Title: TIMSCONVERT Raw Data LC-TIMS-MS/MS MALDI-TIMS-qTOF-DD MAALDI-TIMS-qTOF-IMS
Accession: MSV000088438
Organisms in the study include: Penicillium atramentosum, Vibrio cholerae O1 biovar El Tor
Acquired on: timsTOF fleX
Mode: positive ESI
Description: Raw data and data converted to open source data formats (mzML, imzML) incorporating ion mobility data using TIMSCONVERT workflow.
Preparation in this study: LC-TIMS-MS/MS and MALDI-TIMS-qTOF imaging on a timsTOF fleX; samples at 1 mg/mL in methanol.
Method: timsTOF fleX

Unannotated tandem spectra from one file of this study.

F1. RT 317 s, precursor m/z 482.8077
102.0662:703 103.0392:565 113.0651:661 133.0870:558 133.0907:572 133.1034:599 134.0916:586 134.0934:544 147.1034:586 161.1186:606 174.1013:586 195.1108:779 209.1277:565 224.1320:785 246.1505:999 257.1702:572 261.1566:655 363.7516:558 374.7744:606 386.8656:558 424.6784:606 430.7834:544

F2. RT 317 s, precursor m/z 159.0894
103.0569:229 103.0585:76 113.0415:198 114.0502:118 115.0447:151 115.0549:574 115.0566:999 116.0639:413 117.0620:127 126.0508:108 128.0511:147 140.0524:288 140.0543:84 141.0547:161 143.0720:151 143.0757:355 144.0850:45 157.0803:131 159.0891:500 159.0930:135

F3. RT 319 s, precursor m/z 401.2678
95.0514:168 97.0664:442 97.0726:150 99.0821:164 107.0853:168 145.1016:141 159.1209:201 171.1179:208 173.1331:183 174.1430:144 183.1186:146 185.1364:153 207.1237:137 211.1550:166 225.1694:172 267.1768:150 319.1201:137 359.2149:263 365.2480:141 401.2637:150 401.2700:999 401.2732:957

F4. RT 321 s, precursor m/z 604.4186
99.0837:418 103.0761:999 103.0858:751 147.1034:531 197.1180:666 215.1301:524 216.1372:467 259.1557:361 347.2168:432 390.2266:439 435.2589:418 500.8601:461 568.3447:609 586.3575:397 587.3987:453 587.4026:595 587.4064:694 602.3763:390 602.3801:673 604.4103:588 604.4219:992 604.4258:574

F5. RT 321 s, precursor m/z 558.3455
99.0444:164 101.0550:189 102.0710:203 107.0869:176 109.1045:134 191.1316:162 215.1301:149 215.1324:144 216.1348:156 253.1717:120 347.2079:122 347.2109:124 488.1499:127 523.3053:247 523.3126:178 523.3198:129 541.3267:147 541.3303:229 542.3345:153 558.3454:432 558.3491:999 558.3529:329

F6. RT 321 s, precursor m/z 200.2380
116.0810:29 116.1440:33 116.1457:18 117.1510:13 200.2386:849 200.2408:999

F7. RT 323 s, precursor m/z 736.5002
101.0597:253 101.0629:320 103.0392:170 103.0777:618 104.0813:208 117.0552:186 117.0689:200 127.0783:173 133.0870:144 134.0916:168 147.1034:232 161.0865:330 325.2297:179 355.2425:195 377.2595:181 416.1408:152 644.0172:213 720.4929:125 736.4958:280 736.5001:802 736.5044:999 736.5087:378

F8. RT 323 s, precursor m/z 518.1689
236.0564:309 285.1021:160 418.0708:250 418.0740:219 418.0772:312 418.0804:132 433.1252:305 456.1352:73 476.1443:135 481.3238:187 487.1449:999 487.1484:527 487.1589:163 488.1639:208 489.1490:284 489.1560:42 489.1595:90 491.1117:73 506.1613:90 518.1631:108 518.1703:215

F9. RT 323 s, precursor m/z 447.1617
107.0509:145 124.1155:114 267.0813:142 288.1815:128 293.0954:140 347.0754:154 347.0784:185 347.0813:218 347.0872:115 348.0889:117 349.1216:105 373.1303:138 375.1201:106 416.1440:289 416.1472:805 416.1505:999 416.1537:286 417.1569:236 417.1762:263 417.1859:268 418.1839:160 447.1684:117

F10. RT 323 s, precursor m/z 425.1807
237.0675:158 283.0724:135 293.0439:318 293.0467:268 308.0696:999 308.0724:300 309.0661:170 309.0745:337 309.0772:575 309.0828:99 310.0782:120 310.0810:116 326.0909:118 376.1308:113 376.1339:113 377.1337:131 377.1367:156 377.1429:173 394.1666:206 394.1698:105 425.1833:128 425.1866:150

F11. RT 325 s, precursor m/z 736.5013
101.0613:173 103.0408:114 103.0761:399 103.0809:218 129.0903:98 131.0747:59 133.0888:116 147.1034:368 394.9953:96 409.2868:114 496.3224:79 518.1595:112 599.3974:94 703.2026:49 715.5302:28 719.4710:134 734.4516:92 736.5087:999

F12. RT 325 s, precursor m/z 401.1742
130.0671:208 137.1020:226 158.0841:222 167.0637:236 171.0580:230 199.0551:215 200.0552:251 213.0675:290 214.0721:498 214.0744:300 214.0767:999 214.0814:254 245.0905:314 245.0930:325 245.0955:770 282.1320:339 282.1374:466 317.0936:346 321.1049:254 322.1081:332 324.1420:251 353.1428:254

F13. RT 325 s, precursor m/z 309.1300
113.0617:282 123.0824:225 132.8884:260 133.0506:273 168.0087:235 184.0200:222 184.0243:254 184.0264:266 187.1134:247 188.0484:260 210.0359:244 214.0328:209 226.0144:219 226.0666:257 226.0690:355 245.1178:247 248.9152:270 270.0491:251 270.0621:235 309.1273:523 309.1300:514 309.1328:999

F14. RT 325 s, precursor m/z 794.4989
101.0581:477 101.0597:390 133.0870:380 133.0888:999 133.0943:157 142.0907:396 161.0805:355 182.0829:390 398.2306:279 516.9587:147 752.2106:223 794.5047:127 794.5092:832

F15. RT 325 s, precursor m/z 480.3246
103.0793:368 134.0916:425 168.1070:425 173.0977:999 177.1126:521 184.1186:545 207.1237:325 208.1553:459 238.9276:373 243.1548:435 279.1829:483 323.2094:378 324.2188:363 324.2415:330 357.7219:382 360.7019:344 419.9825:387 436.8462:359 439.2970:349 440.7091:335 469.3002:373 471.2981:335

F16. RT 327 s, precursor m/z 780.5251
103.0745:191 103.0761:182 103.0793:233 104.0797:230 104.0829:195 117.0620:182 131.0729:124 131.0747:246 133.0888:648 134.0916:249 147.1034:201 159.0671:179 177.1189:169 409.2420:259 645.0924:169 778.4355:121 778.4885:175 780.5136:207 780.5224:476 780.5269:801 780.5312:999 780.5356:252

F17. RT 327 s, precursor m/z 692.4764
99.0837:91 101.0613:250 103.0424:178 103.0745:257 103.0793:190 107.0722:107 129.0939:97 133.0870:233 133.0907:193 147.1034:427 205.1476:99 216.1372:109 261.1744:109 573.9606:89 658.4541:94 665.2067:99 673.3954:237 675.4473:101 690.4297:230 690.4837:96 692.4741:579 692.4825:999

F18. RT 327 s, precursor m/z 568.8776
102.0694:314 133.0888:999 213.1506:268 217.1466:258 221.1375:275 235.1565:297 239.1304:331 244.1736:229 266.1859:244 272.1775:329 273.1717:295 294.6856:273 296.1931:258 302.6985:490 331.7253:305 360.7440:307 367.7530:275 396.7592:246 400.2355:300 567.3582:334 568.8760:349 568.8836:331

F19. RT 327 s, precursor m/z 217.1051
141.9570:216 217.1047:236 217.1070:999

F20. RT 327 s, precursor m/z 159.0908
104.0620:185 106.0673:268 114.0502:174 115.0549:841 115.0566:725 115.0583:266 115.0600:185 116.0520:255 116.0639:274 117.0586:244 128.0654:202 129.0670:232 130.0653:609 130.0671:999 130.0689:299 131.0747:371 140.0524:268 141.0585:393 142.0681:210 143.0757:625 159.0910:689 159.0930:227

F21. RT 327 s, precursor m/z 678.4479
102.0710:370 103.0777:275 131.0729:530 133.0888:856 176.1382:302 177.1147:330 221.1398:517 279.1855:221 302.7039:272 434.7777:370 470.8214:320 510.3009:289 530.8588:214 630.2004:207 636.0973:214 669.9307:503 669.9388:211 670.9290:224 678.4447:455 678.4488:999 678.4529:204 678.4570:211

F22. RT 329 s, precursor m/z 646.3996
101.0613:127 113.0634:180 125.0945:137 125.0963:132 133.0870:323 177.1147:132 177.1210:119 205.1453:134 215.1277:137 215.1301:124 514.3463:132 543.0782:122 607.0628:118 629.3676:173 629.3716:134 629.3795:119 631.3911:175 631.4348:227 646.3935:255 646.3975:999 646.4015:333 646.4055:771

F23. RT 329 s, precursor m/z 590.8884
101.0613:672 102.0662:404 113.0617:316 129.0921:364 133.0852:660 133.0888:985 133.0907:578 177.1147:521 191.1294:450 266.1833:416 280.6899:600 294.6856:313 302.6985:333 302.7067:393 323.2123:455 376.2473:319 581.8660:387 581.8813:658 581.8851:999 582.3884:347 584.3578:353 590.8969:808

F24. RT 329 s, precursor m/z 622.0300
115.0650:83 125.9922:108 189.9798:74 228.9244:63 374.0283:59 403.8382:35 491.7212:28 531.7147:60 539.7579:13 542.7321:64 545.6037:66 547.6801:72 561.7261:29 586.5833:29 602.3065:123 622.0233:757 622.0272:210 622.0311:901 622.0351:999 622.0391:415

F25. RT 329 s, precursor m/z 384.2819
95.0853:116 97.0664:376 97.1022:414 99.0459:535 107.0869:386 145.1016:265 269.1435:204 275.2022:386 293.2171:423 311.2229:362 384.2870:999

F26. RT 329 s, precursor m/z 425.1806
170.0632:194 213.9265:185 265.0604:185 266.0544:259 293.0494:302 308.0585:266 308.0668:364 308.0696:867 308.0724:235 308.0751:471 309.0689:246 309.0717:355 309.0772:999 309.0800:872 310.0782:183 339.0848:248 365.1605:228 376.1277:190 378.1440:306 394.1635:179 394.1666:588 395.1712:201

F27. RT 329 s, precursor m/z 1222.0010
202.2494:26 247.9364:77 467.1801:26 947.3024:85 1107.3586:98 1209.4557:108 1221.9854:729 1221.9963:858 1222.0074:999 1222.0184:966

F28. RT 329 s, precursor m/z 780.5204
103.0408:216 103.0745:498 103.0777:325 127.0748:292 129.0957:199 133.0888:524 134.0898:179 147.1015:332 191.1294:342 205.1498:216 215.1347:212 216.1325:196 247.1582:136 263.1497:285 409.2836:229 555.3808:183 745.4991:149 761.4619:173 763.5040:445 778.4973:129 780.5136:999 780.5312:942

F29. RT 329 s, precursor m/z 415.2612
98.9767:400 104.0829:531 131.0729:526 133.0870:936 155.1001:426 175.0994:463 177.1147:999 177.1168:479 191.1272:479 191.1337:510 206.1333:489 228.1504:463 235.1516:694 235.1686:400 253.1541:410 264.1812:615 294.8104:494 301.1635:641 319.6962:536 335.9233:410 357.8235:479 357.8415:620

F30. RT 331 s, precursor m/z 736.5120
101.0629:167 103.0761:212 130.0996:44 133.0852:259 133.0925:88 147.1111:103 161.1366:74 214.1785:92 215.1301:88 306.7701:52 351.2419:51 718.4329:107 719.4710:83 719.4880:56 734.4601:102 736.5044:999

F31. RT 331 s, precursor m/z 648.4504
101.0597:198 103.0761:487 103.0777:326 103.0842:238 117.0552:192 117.0911:458 117.0928:189 131.0910:272 133.0870:300 133.0888:730 134.0952:192 148.1056:312 215.1277:200 219.1235:229 219.1281:389 553.0891:195 555.3398:203 631.4268:243 632.4359:292 648.4441:441 648.4521:693 648.4562:999

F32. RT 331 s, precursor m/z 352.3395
97.1022:258 97.1038:354 99.0617:287 99.0632:124 99.0648:631 114.0806:430 127.0997:311 129.1119:296 171.1593:186 189.1704:210 195.2079:244 311.3122:210 311.3149:545 311.3177:999 312.3139:253 312.3195:215 312.3223:158 329.3235:57 329.3292:282 329.3321:320 330.3308:53 331.3282:272

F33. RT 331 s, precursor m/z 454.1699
95.0884:330 213.0721:338 223.0497:398 266.0596:999 282.0763:446 294.0430:482 294.0538:518 294.0593:856 295.0546:346 295.0601:541 308.0641:561 308.0668:438 338.0671:533 339.0819:505 354.0967:677 355.0966:657 357.0378:310 361.1342:434 361.1403:314 362.1169:398 407.1540:338 454.1697:474

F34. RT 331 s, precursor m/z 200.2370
114.1312:11 116.1423:23 116.1440:79 116.1457:66 116.1474:16 200.2386:999 200.2408:808

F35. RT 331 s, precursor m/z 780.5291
99.0428:125 103.0793:226 103.1403:76 118.0610:174 118.0987:189 129.0957:220 133.0870:461 145.1264:211 147.1034:40 177.1126:64 215.1277:144 293.1955:269 448.1648:162 469.2968:189 483.3193:125 678.9840:156 763.5084:140 778.4797:272 780.5312:999 780.5401:525

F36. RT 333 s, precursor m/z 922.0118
626.5560:77 658.5676:102 710.5635:122 719.6575:90 724.4729:48 808.5123:111 810.5040:104 822.4337:52 822.4700:72 824.5152:50 857.3478:102 859.5563:134 869.5556:141 886.6710:61 894.5231:68 904.4474:90 916.4968:72 922.0020:337 922.0067:999 922.0115:256 922.0164:494 922.0211:774

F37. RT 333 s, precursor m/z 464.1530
101.0597:81 108.0572:999 109.0600:160 157.0783:128 171.0559:132 250.0709:82 278.1093:94 290.9512:86 291.1103:79 336.0710:120 337.0771:85 364.1043:714 365.0789:444 365.1092:96 366.1123:73 433.1350:155 433.1482:190 433.1778:732 434.1453:120 434.1815:213 464.1588:108

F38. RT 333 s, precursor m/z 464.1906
107.0509:181 108.0556:212 108.0572:648 108.0589:523 336.0739:231 336.0768:211 364.0681:261 364.1043:410 364.1074:645 365.0729:212 365.0789:466 365.0850:180 365.1122:165 365.1152:176 433.1350:327 433.1383:350 433.1745:698 433.1778:999 433.1811:297 433.1844:166 434.1749:165 464.1928:243

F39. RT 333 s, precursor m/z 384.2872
95.0499:126 95.0853:192 96.0896:108 105.0703:222 107.0869:103 107.0886:140 109.1012:268 109.1029:135 119.0883:116 138.1012:165 139.1133:317 139.1152:219 151.1093:123 173.1185:128 296.1577:89 311.2174:104 311.2257:283 345.0353:115 365.2873:103 384.2839:226 384.2870:888 384.2901:999

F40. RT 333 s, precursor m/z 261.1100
105.9013:46 109.0649:301 131.0186:356 136.9319:224 150.8957:342 158.9017:214 184.8312:269 202.9354:237 261.1106:999 261.1131:388

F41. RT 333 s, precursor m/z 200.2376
116.1440:55 116.1457:57 116.1474:27 200.2386:256 200.2408:999

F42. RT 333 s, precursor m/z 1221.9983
98.9202:98 205.0887:93 235.1177:172 778.4753:34 942.3915:157 958.2188:103 1039.9849:118 1119.1429:103 1127.4264:61 1133.2440:76 1160.0690:133 1221.9854:258 1221.9908:167 1221.9963:167 1222.0018:999 1222.0074:226 1222.0129:459

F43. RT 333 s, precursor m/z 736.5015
97.1007:311 103.0392:311 103.0777:530 127.0819:319 129.0921:265 133.0870:584 133.0888:999 134.0898:246 147.1034:234 215.1277:296 234.1471:311 263.1907:234 326.2079:300 487.2565:284 621.1447:234 717.4294:503 719.4880:407 722.4836:234 734.4473:415 736.4915:365 736.5044:699 736.5087:899

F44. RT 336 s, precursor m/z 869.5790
103.0777:617 131.0729:290 131.1091:290 133.0888:999 144.1135:243 175.0994:243 177.1105:294 210.1046:275 323.2009:223 824.2702:203 836.2684:199 853.5578:123 854.2828:203 867.3901:127 867.5436:111 869.5742:131

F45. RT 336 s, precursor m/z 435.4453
116.1440:122 116.1491:91 141.0622:56 200.2408:999 201.2439:92

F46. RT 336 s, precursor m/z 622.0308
145.0179:169 186.9599:95 208.2374:55 248.9152:157 524.7559:124 524.7921:124 528.8181:29 550.7391:152 557.7369:83 561.7860:181 562.6591:176 563.7241:155 585.7109:59 622.0272:552 622.0311:999 622.0351:397 622.0391:739

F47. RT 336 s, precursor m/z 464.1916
108.0572:360 108.0589:345 143.0644:171 169.0405:156 211.0494:147 223.0781:134 364.1013:221 364.1043:999 364.1074:633 364.1104:230 364.1164:164 365.0789:276 365.1031:141 365.1061:138 365.1122:155 433.1416:135 433.1745:443 433.1778:491 433.1811:317 433.1844:147 434.1848:317 464.1962:365

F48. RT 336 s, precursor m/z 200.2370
114.1279:13 114.1295:7 116.1440:64 116.1457:54 116.1474:42 117.1493:14 117.1527:13 200.2386:676 200.2408:999

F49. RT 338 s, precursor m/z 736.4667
95.0869:999 101.0597:771 103.0745:977 103.0777:739 111.0810:315 124.0820:847 129.0921:543 131.0349:424 133.0852:402 301.1663:684 337.2250:967 359.1100:934 618.1630:522 636.2368:380 685.1250:250 719.3735:141 719.4753:890 719.4838:293 720.4887:554 734.4516:239 736.4701:793 736.4744:967

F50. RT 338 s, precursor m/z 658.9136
103.0745:309 124.0803:443 128.0797:276 133.0852:410 133.0870:343 133.0888:677 178.1193:255 191.1359:242 491.2728:364 648.4240:289 648.9271:242 650.3973:309 650.4013:272 656.9303:322 656.9384:999 656.9424:660 656.9506:263 658.9042:334 658.9083:347 658.9124:732 658.9164:309 658.9205:280

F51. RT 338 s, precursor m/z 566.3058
104.1104:376 131.0494:164 171.0745:329 184.0736:151 184.0779:268 215.0860:368 300.6893:454 435.2029:186 446.1231:246 508.9631:234 525.0890:48 533.3302:169 536.2208:138 550.1793:277 566.3085:467 566.3122:999

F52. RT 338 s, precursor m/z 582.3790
102.0694:546 123.0754:470 133.0852:339 133.0870:313 133.0888:999 177.1105:296 197.1268:440 250.1634:470 265.1659:322 276.1573:415 279.1829:347 281.1852:343 286.6892:356 353.7400:622 362.2252:390 375.7448:419 389.7397:296 425.2616:398 537.3411:457 566.8576:356 575.8816:686 582.3808:356

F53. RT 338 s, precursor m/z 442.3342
117.0911:407 117.0928:766 118.0953:296 159.0452:338 171.0828:223 175.1350:351 175.1392:216 177.0937:345 215.0837:237 233.1784:466 233.1808:560 258.0858:254 270.0413:251 286.1356:226 291.2181:376 291.2208:693 391.1730:247 411.1175:261 425.3105:289 425.3137:999 425.3170:484 426.3181:376

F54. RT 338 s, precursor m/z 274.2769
165.1309:303 194.0901:124 229.1205:190 256.2637:324 256.2764:248 274.2750:999

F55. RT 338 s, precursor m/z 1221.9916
166.0928:305 358.6730:42 730.5852:134 912.6354:46 1008.3826:146 1039.5059:167 1057.1990:251 1093.2004:42 1130.4156:159 1137.3334:92 1151.0549:176 1156.4817:176 1168.4482:134 1214.5446:217 1221.9797:999 1221.9854:501 1221.9908:276 1221.9963:619 1222.0018:664 1222.0074:234

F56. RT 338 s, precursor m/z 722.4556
101.0613:319 102.0662:562 102.0694:405 131.0747:410 133.0852:410 133.0870:292 133.0888:999 134.0934:313 135.0907:464 174.1201:448 205.1046:367 265.1710:373 315.2223:356 323.2123:486 327.2248:362 478.8170:367 604.7484:405 631.9034:367 705.9626:356 713.9713:389 714.4780:432 716.4182:378

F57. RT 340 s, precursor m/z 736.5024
99.0837:215 103.0745:350 103.0761:461 103.0777:204 104.0813:212 109.1029:301 116.0861:171 117.0911:298 133.0870:237 133.0888:439 133.0907:268 147.1053:210 199.1310:315 353.0923:179 420.2060:240 497.3333:182 577.3425:155 720.5014:199 736.4958:284 736.5001:767 736.5044:999 736.5129:262

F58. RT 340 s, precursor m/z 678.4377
101.0613:242 102.0694:289 109.0765:235 133.0870:299 133.0888:999 133.0907:353 134.0879:299 177.1105:269 177.1168:299 178.1193:225 184.1208:266 247.0588:289 259.1735:417 259.1786:256 521.8423:269 538.8441:276 582.9339:259 643.9330:400 669.9429:262 669.9634:222 670.9454:360 678.4447:972

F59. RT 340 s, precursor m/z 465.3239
133.0815:291 133.0870:999 133.0888:401 148.0806:335 161.1206:348 177.1147:323 177.1189:288 178.1320:445 192.1335:398 208.1621:257 220.1516:348 222.1585:307 250.1609:254 257.1626:276 279.1882:235 294.1975:254 310.2285:229 337.2221:254 404.9282:235 439.2904:250 457.3206:282 458.2910:235

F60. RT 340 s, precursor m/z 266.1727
208.8878:52 266.1730:303 266.1756:999

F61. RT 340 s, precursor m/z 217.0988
111.0443:737 133.9288:849 217.1024:999

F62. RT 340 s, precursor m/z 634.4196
101.0597:363 103.0777:324 124.0820:440 127.0783:337 133.0888:768 133.0907:461 177.1147:278 221.1398:359 272.1827:525 287.6935:410 302.7039:295 309.7138:333 479.3047:248 528.8618:341 625.8996:303 625.9075:999 626.9200:260 627.4067:435 634.4125:542 634.4165:521 634.4205:764 634.4244:243

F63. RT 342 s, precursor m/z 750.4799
101.0613:263 103.0729:281 117.0569:209 133.0888:200 133.0907:170 145.0883:284 147.1053:188 205.0842:254 220.1328:182 307.1799:185 338.8870:266 453.3012:161 555.3473:191 711.9670:170 733.4626:215 748.8209:155 750.4694:287 750.4737:308 750.4780:329 750.4824:999 750.4866:529 750.4910:293
